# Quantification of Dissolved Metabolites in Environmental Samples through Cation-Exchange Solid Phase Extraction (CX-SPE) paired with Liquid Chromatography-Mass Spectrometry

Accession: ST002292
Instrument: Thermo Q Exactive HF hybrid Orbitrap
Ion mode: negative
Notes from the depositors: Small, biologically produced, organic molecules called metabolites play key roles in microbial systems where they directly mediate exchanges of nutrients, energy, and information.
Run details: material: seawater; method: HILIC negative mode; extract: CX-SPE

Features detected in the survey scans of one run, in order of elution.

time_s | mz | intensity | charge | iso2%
136 | 203.093 | 1.8e5 | - | -
136 | 208.061 | 1.8e5 | - | -
136 | 169.050 | 1.6e5 | - | -
136 | 170.082 | 1.4e5 | - | -
136 | 185.045 | 1.4e5 | - | -
136 | 184.007 | 1.3e5 | - | -
136 | 179.071 | 1.3e5 | - | -
136 | 215.093 | 1.3e5 | - | -
136 | 201.077 | 1.2e5 | - | -
136 | 182.046 | 1.2e5 | - | -
136 | 97.065 | 1.1e5 | - | -
136 | 164.035 | 1.1e5 | - | -
136 | 264.088 | 1.1e5 | - | -
136 | 233.103 | 9.5e4 | - | -
136 | 218.082 | 8.3e4 | - | -
136 | 205.025 | 8.2e4 | - | -
136 | 169.123 | 8.2e4 | - | -
136 | 119.034 | 8.0e4 | - | -
136 | 126.055 | 8.0e4 | - | -
136 | 228.089 | 7.9e4 | - | -
136 | 99.044 | 7.9e4 | - | -
136 | 214.109 | 7.4e4 | - | -
136 | 213.113 | 7.3e4 | - | -
136 | 142.081 | 6.6e4 | - | -
136 | 211.097 | 6.4e4 | - | -
136 | 303.124 | 6.4e4 | - | -
136 | 207.050 | 6.1e4 | - | -
136 | 155.107 | 6.0e4 | - | -
136 | 229.145 | 5.7e4 | - | -
136 | 180.066 | 5.6e4 | - | -
136 | 208.098 | 5.3e4 | - | -
136 | 242.104 | 5.3e4 | - | -
136 | 249.077 | 4.9e4 | - | -
136 | 197.154 | 4.8e4 | - | -
136 | 124.039 | 4.6e4 | - | -
137 | 202.020 | 1.1e5 | - | -
137 | 188.035 | 8.6e4 | - | -
138 | 167.053 | 1.5e5 | - | -
138 | 140.071 | 1.1e5 | - | -
138 | 420.171 | 6.6e4 | - | -
138 | 268.062 | 6.0e4 | - | -
139 | 334.032 | 6.4e4 | - | -
140 | 227.129 | 1.6e5 | - | -
140 | 170.101 | 4.6e4 | - | -
141 | 359.053 | 8.5e4 | - | -
142 | 156.066 | 8.3e4 | - | -
142 | 283.058 | 4.4e4 | - | -
143 | 184.109 | 8.5e4 | - | -
143 | 179.034 | 4.8e4 | - | -
143 | 202.953 | 4.7e4 | - | -
144 | 69.008 | 6.6e4 | - | -
144 | 133.991 | 5.7e4 | - | -
145 | 143.034 | 1.3e5 | - | -
145 | 261.114 | 5.6e4 | - | -
146 | 151.006 | 1.9e5 | - | -
146 | 156.996 | 1.6e5 | - | -
146 | 196.065 | 1.0e5 | - | -
146 | 225.019 | 5.9e4 | - | -
146 | 139.975 | 4.7e4 | - | -
146 | 109.029 | 4.1e4 | - | -
147 | 88.987 | 6.2e4 | - | -
147 | 144.975 | 5.2e4 | - | -
147 | 229.038 | 4.8e4 | - | -
147 | 198.004 | 6.6e4 | - | -
148 | 96.969 | 5.9e4 | - | -
149 | 108.019 | 1.2e5 | - | -
149 | 237.090 | 4.7e4 | - | -
150 | 272.019 | 1.5e5 | - | -
150 | 126.904 | 1.2e5 | - | -
150 | 85.040 | 9.3e4 | - | -
150 | 421.170 | 4.9e4 | - | -
150 | 241.018 | 4.6e4 | - | -
151 | 167.053 | 1.4e5 | - | -
151 | 195.926 | 1.2e5 | - | -
151 | 162.960 | 5.6e4 | - | -
151 | 174.954 | 4.7e4 | - | -
151 | 111.008 | 4.3e4 | - | -
153 | 169.993 | 6.7e4 | - | -
153 | 221.155 | 4.4e4 | - | -
153 | 134.975 | 4.0e4 | - | -
154 | 147.019 | 4.3e4 | - | -
154 | 241.218 | 4.2e4 | - | -
155 | 93.018 | 4.7e4 | - | -
155 | 227.208 | 4.3e4 | - | -
156 | 210.060 | 3.0e5 | 1 | -
156 | 283.639 | 9.3e4 | - | -
156 | 61.027 | 7.8e4 | - | -
156 | 154.050 | 5.5e4 | - | -
156 | 88.039 | 5.2e4 | - | -
157 | 214.080 | 2.7e5 | - | -
157 | 90.009 | 1.8e5 | - | -
157 | 122.967 | 1.4e5 | - | -
157 | 123.067 | 1.1e5 | - | -
157 | 212.131 | 8.0e4 | - | -
157 | 210.078 | 8.0e4 | - | -
157 | 148.113 | 6.9e4 | - | -
157 | 158.072 | 6.5e4 | - | -
157 | 174.067 | 6.2e4 | - | -
157 | 101.035 | 5.9e4 | - | -
157 | 199.073 | 4.9e4 | - | -
157 | 115.029 | 4.9e4 | - | -
157 | 79.029 | 4.9e4 | - | -
157 | 255.100 | 4.5e4 | - | -
157 | 285.271 | 4.0e4 | - | -
158 | 170.061 | 1.7e5 | - | -
158 | 201.012 | 1.1e5 | - | -
158 | 232.925 | 6.9e4 | - | -
158 | 204.089 | 4.9e4 | - | -
158 | 227.057 | 4.6e4 | - | -
158 | 170.027 | 4.5e4 | - | -
158 | 215.010 | 4.0e4 | - | -
159 | 117.018 | 6.0e4 | - | -
159 | 152.986 | 4.5e4 | - | -
159 | 100.003 | 4.4e4 | - | -
159 | 154.998 | 4.0e4 | - | -
160 | 312.012 | 6.8e4 | - | -
161 | 173.957 | 8.0e4 | - | -
161 | 235.954 | 6.4e4 | - | -
161 | 208.042 | 4.1e4 | - | -
162 | 132.074 | 1.0e5 | - | -
162 | 233.155 | 5.4e4 | - | -
163 | 208.934 | 1.3e5 | - | -
163 | 210.932 | 6.0e4 | - | -
163 | 286.913 | 5.0e4 | - | -
163 | 88.003 | 3.9e4 | - | -
164 | 389.814 | 9.1e4 | - | -
164 | 182.039 | 4.2e4 | - | -
164 | 154.947 | 2.8e5 | - | -
164 | 194.906 | 1.0e5 | - | -
164 | 146.965 | 6.7e4 | - | -
165 | 141.001 | 1.6e5 | - | -
165 | 212.133 | 8.6e4 | - | -
165 | 211.276 | 6.6e4 | - | -
165 | 155.946 | 5.6e4 | - | -
165 | 221.082 | 4.2e4 | - | -
165 | 217.108 | 4.0e4 | - | -
166 | 61.998 | 7.6e4 | - | -
166 | 94.040 | 7.2e4 | - | -
166 | 127.003 | 7.1e4 | - | -
166 | 204.089 | 5.6e4 | - | -
166 | 153.030 | 5.1e4 | - | -
166 | 178.062 | 4.2e4 | - | -
166 | 159.030 | 4.0e4 | - | -
167 | 308.902 | 1.5e5 | - | -
167 | 226.010 | 6.1e4 | - | -
167 | 241.051 | 6.0e4 | - | -
167 | 204.536 | 4.5e4 | - | -
167 | 129.030 | 4.2e4 | - | -
168 | 283.629 | 6.5e4 | - | -
168 | 94.004 | 4.3e4 | - | -
168 | 125.071 | 4.1e4 | - | -
169 | 122.035 | 2.2e5 | - | -
169 | 95.060 | 6.1e4 | - | -
169 | 109.051 | 6.1e4 | - | -
169 | 179.057 | 6.0e4 | - | -
169 | 201.089 | 5.3e4 | - | -
169 | 281.249 | 5.2e4 | - | -
169 | 221.155 | 4.1e4 | - | -
170 | 134.864 | 1.0e5 | - | -
171 | 90.009 | 3.0e5 | - | -
171 | 93.008 | 2.1e5 | - | -
171 | 116.024 | 1.6e5 | - | -
171 | 89.013 | 1.6e5 | - | -
171 | 69.008 | 1.1e5 | - | -
171 | 204.034 | 1.0e5 | - | -
171 | 115.029 | 7.7e4 | - | -
171 | 158.072 | 7.5e4 | - | -
171 | 96.044 | 6.0e4 | - | -
171 | 108.039 | 5.5e4 | - | -
171 | 188.057 | 5.2e4 | - | -
171 | 147.031 | 5.1e4 | - | -
171 | 230.105 | 5.1e4 | - | -
171 | 257.240 | 4.1e4 | - | -
171 | 117.019 | 4.0e4 | - | -
172 | 140.962 | 1.8e5 | - | -
172 | 132.867 | 1.4e5 | - | -
172 | 125.899 | 1.2e5 | - | -
172 | 79.029 | 8.7e4 | - | -
172 | 123.950 | 6.7e4 | - | -
172 | 188.939 | 6.2e4 | - | -
172 | 176.082 | 4.1e4 | - | -
173 | 123.901 | 2.9e5 | - | -
173 | 339.905 | 1.9e5 | - | -
173 | 528.006 | 9.6e4 | - | -
173 | 346.873 | 8.9e4 | - | -
173 | 229.063 | 7.7e4 | - | -
173 | 348.870 | 6.2e4 | - | -
174 | 81.952 | 1.7e5 | - | -
174 | 169.834 | 1.2e5 | - | -
174 | 61.017 | 1.2e5 | - | -
174 | 167.836 | 1.2e5 | - | -
174 | 233.155 | 7.3e4 | - | -
174 | 527.982 | 7.2e4 | - | -
174 | 140.396 | 5.9e4 | - | -
174 | 136.998 | 5.4e4 | - | -
175 | 122.962 | 9.6e4 | - | -
175 | 127.933 | 7.0e4 | - | -
175 | 127.896 | 5.4e4 | - | -
175 | 97.947 | 4.7e4 | - | -
175 | 241.218 | 4.3e4 | - | -
176 | 175.924 | 2.4e5 | - | -
176 | 227.202 | 2.4e5 | - | -
176 | 123.067 | 1.6e5 | - | -
176 | 167.053 | 1.5e5 | - | -
176 | 174.078 | 1.1e5 | - | -
176 | 421.170 | 5.5e4 | - | -
176 | 61.010 | 5.2e4 | - | -
177 | 224.944 | 8.1e4 | - | -
177 | 171.831 | 5.6e4 | - | -
178 | 139.997 | 6.1e4 | - | -
178 | 185.154 | 4.1e4 | - | -
179 | 61.116 | 2.1e5 | - | -
179 | 288.059 | 5.4e4 | - | -
179 | 243.008 | 4.4e4 | - | -
179 | 61.027 | 9.0e4 | - | -
179 | 128.034 | 7.3e4 | - | -
179 | 227.195 | 6.0e4 | - | -
179 | 202.026 | 5.9e4 | - | -
179 | 269.104 | 5.8e4 | - | -
179 | 116.959 | 5.2e4 | - | -
179 | 178.054 | 4.8e4 | - | -
179 | 209.009 | 4.5e4 | - | -
180 | 221.155 | 5.8e4 | - | -
181 | 260.916 | 1.1e5 | - | -
181 | 182.046 | 4.0e4 | - | -
182 | 189.078 | 1.8e5 | - | -
182 | 67.029 | 1.6e5 | - | -
182 | 93.008 | 1.6e5 | - | -
182 | 146.035 | 1.1e5 | - | -
182 | 210.078 | 1.1e5 | - | -
182 | 262.914 | 9.6e4 | - | -
182 | 133.040 | 9.3e4 | - | -
182 | 158.047 | 9.0e4 | - | -
182 | 157.991 | 7.9e4 | - | -
182 | 230.105 | 7.8e4 | - | -
182 | 149.083 | 5.8e4 | - | -
182 | 176.094 | 4.4e4 | - | -
184 | 61.036 | 7.4e4 | - | -
184 | 198.041 | 7.0e4 | - | -
184 | 180.989 | 4.6e4 | - | -
184 | 215.009 | 4.1e4 | - | -
184 | 127.076 | 4.1e4 | - | -
185 | 167.053 | 1.1e5 | - | -
185 | 227.031 | 4.9e4 | - | -
186 | 215.002 | 1.9e5 | - | -
186 | 130.057 | 5.7e4 | - | -
186 | 184.991 | 4.7e4 | - | -
187 | 61.002 | 2.6e5 | - | -
187 | 136.862 | 5.8e4 | - | -
187 | 202.020 | 5.4e4 | - | -
187 | 218.105 | 5.3e4 | - | -
188 | 115.029 | 8.4e4 | - | -
188 | 117.045 | 7.0e4 | - | -
188 | 167.035 | 5.3e4 | - | -
188 | 181.992 | 4.5e4 | - | -
188 | 149.054 | 4.2e4 | - | -
188 | 219.089 | 4.1e4 | - | -
189 | 205.018 | 8.9e4 | - | -
189 | 182.997 | 8.4e4 | - | -
189 | 212.015 | 5.6e4 | - | -
189 | 226.010 | 4.7e4 | - | -
189 | 166.981 | 4.4e4 | - | -
190 | 229.018 | 2.2e5 | - | -
190 | 128.054 | 1.0e5 | - | -
190 | 126.904 | 1.0e5 | - | -
190 | 169.053 | 9.6e4 | - | -
190 | 162.959 | 5.6e4 | - | -
190 | 184.000 | 5.2e4 | - | -
190 | 326.188 | 4.5e4 | - | -
191 | 61.027 | 6.8e4 | - | -
191 | 214.026 | 6.5e4 | - | -
191 | 157.012 | 4.2e4 | - | -
191 | 151.006 | 4.1e4 | - | -
191 | 180.078 | 4.1e4 | - | -
192 | 177.078 | 2.4e5 | - | -
192 | 172.062 | 2.3e5 | - | -
192 | 135.067 | 2.1e5 | - | -
192 | 90.009 | 2.0e5 | - | -
192 | 144.056 | 2.0e5 | - | -
192 | 146.072 | 1.9e5 | - | -
192 | 162.078 | 1.9e5 | - | -
192 | 134.072 | 1.9e5 | - | -
192 | 116.024 | 1.8e5 | - | -
192 | 160.051 | 1.4e5 | - | -
192 | 202.073 | 1.4e5 | - | -
192 | 216.089 | 1.2e5 | - | -
192 | 119.061 | 1.2e5 | - | -
192 | 104.024 | 1.2e5 | - | -
192 | 225.089 | 1.1e5 | - | -
192 | 156.056 | 1.0e5 | - | -
192 | 183.067 | 1.0e5 | - | -
192 | 135.056 | 1.0e5 | - | -
192 | 148.062 | 9.9e4 | - | -
192 | 139.051 | 8.1e4 | - | -
192 | 142.040 | 7.8e4 | - | -
192 | 203.093 | 7.6e4 | - | -
192 | 79.029 | 7.4e4 | - | -
192 | 252.101 | 5.7e4 | - | -
192 | 126.952 | 5.1e4 | - | -
192 | 137.071 | 4.5e4 | - | -
192 | 189.089 | 4.3e4 | - | -
192 | 192.089 | 4.3e4 | - | -
192 | 109.941 | 3.9e4 | - | -
193 | 123.067 | 1.8e5 | - | -
193 | 107.037 | 9.0e4 | - | -
193 | 227.105 | 6.0e4 | - | -
193 | 197.083 | 5.1e4 | - | -
193 | 241.085 | 5.0e4 | - | -
193 | 248.024 | 4.1e4 | - | -
193 | 172.051 | 4.0e4 | - | -
194 | 196.910 | 2.0e5 | - | -
194 | 128.009 | 1.5e5 | - | -
194 | 243.993 | 1.1e5 | - | -
194 | 135.987 | 5.5e4 | - | -
194 | 200.986 | 3.9e4 | - | -
194 | 164.082 | 8.3e4 | - | -
194 | 176.057 | 5.4e4 | - | -
194 | 154.061 | 4.0e4 | - | -
195 | 61.002 | 2.0e5 | - | -
195 | 227.191 | 5.7e4 | - | -
196 | 148.070 | 1.2e5 | - | -
196 | 199.074 | 6.3e4 | - | -
196 | 154.050 | 4.8e4 | - | -
196 | 122.054 | 3.9e4 | - | -
197 | 69.008 | 1.4e5 | - | -
197 | 212.020 | 1.4e5 | - | -
198 | 66.009 | 2.9e5 | - | -
198 | 114.068 | 1.1e5 | - | -
198 | 76.987 | 9.0e4 | - | -
198 | 138.030 | 6.5e4 | - | -
198 | 117.019 | 5.9e4 | - | -
198 | 178.073 | 4.1e4 | - | -
199 | 122.024 | 1.1e5 | - | -
199 | 129.055 | 9.8e4 | - | -
199 | 230.043 | 9.6e4 | - | -
200 | 93.045 | 1.2e5 | - | -
200 | 115.998 | 8.0e4 | - | -
200 | 205.073 | 4.4e4 | - | -
201 | 196.987 | 1.5e5 | - | -
202 | 149.046 | 1.6e5 | - | -
202 | 190.073 | 1.1e5 | - | -
202 | 223.074 | 6.0e4 | - | -
202 | 205.042 | 4.5e4 | - | -
203 | 173.083 | 2.1e5 | - | -
203 | 121.040 | 1.9e5 | - | -
203 | 108.019 | 1.7e5 | - | -
203 | 160.062 | 1.4e5 | - | -
203 | 167.053 | 1.3e5 | - | -
203 | 110.043 | 9.7e4 | - | -
203 | 188.990 | 8.6e4 | - | -
203 | 134.009 | 8.4e4 | - | -
203 | 109.051 | 8.3e4 | - | -
203 | 94.040 | 8.2e4 | - | -
203 | 84.027 | 7.0e4 | - | -
203 | 201.089 | 6.5e4 | - | -
203 | 193.073 | 6.4e4 | - | -
203 | 179.057 | 6.2e4 | - | -
203 | 151.051 | 5.7e4 | - | -
203 | 123.019 | 5.6e4 | - | -
203 | 187.073 | 5.4e4 | - | -
203 | 94.004 | 5.3e4 | - | -
203 | 200.057 | 5.3e4 | - | -
203 | 178.062 | 5.3e4 | - | -
203 | 229.084 | 5.3e4 | - | -
203 | 76.003 | 5.2e4 | - | -
203 | 181.014 | 5.1e4 | - | -
203 | 218.105 | 5.0e4 | - | -
204 | 137.035 | 2.0e5 | - | -
204 | 227.187 | 4.8e4 | - | -
204 | 154.081 | 4.3e4 | - | -
204 | 139.937 | 4.0e4 | - | -
205 | 160.991 | 1.5e5 | - | -
206 | 136.040 | 8.1e4 | - | -
207 | 88.039 | 1.2e5 | - | -
207 | 235.122 | 1.2e5 | - | -
207 | 297.154 | 8.2e4 | - | -
207 | 196.016 | 5.7e4 | - | -
207 | 421.170 | 4.5e4 | - | -
207 | 288.910 | 4.0e4 | - | -
207 | 379.139 | 3.9e4 | - | -
208 | 185.082 | 1.8e5 | - | -
208 | 181.991 | 1.2e5 | - | -
208 | 158.072 | 1.1e5 | - | -
208 | 108.039 | 8.1e4 | - | -
208 | 155.035 | 7.0e4 | - | -
208 | 226.018 | 6.7e4 | - | -
208 | 243.100 | 6.7e4 | - | -
208 | 199.062 | 6.0e4 | - | -
208 | 134.059 | 6.0e4 | - | -
208 | 165.041 | 5.9e4 | - | -
208 | 212.016 | 5.2e4 | - | -
208 | 147.056 | 5.2e4 | - | -
208 | 146.046 | 4.9e4 | - | -
208 | 215.093 | 4.5e4 | - | -
208 | 213.520 | 4.4e4 | - | -
208 | 187.081 | 4.3e4 | - | -
208 | 134.046 | 4.2e4 | - | -
208 | 192.089 | 4.0e4 | - | -
209 | 214.018 | 2.0e5 | - | -
209 | 89.013 | 1.4e5 | - | -
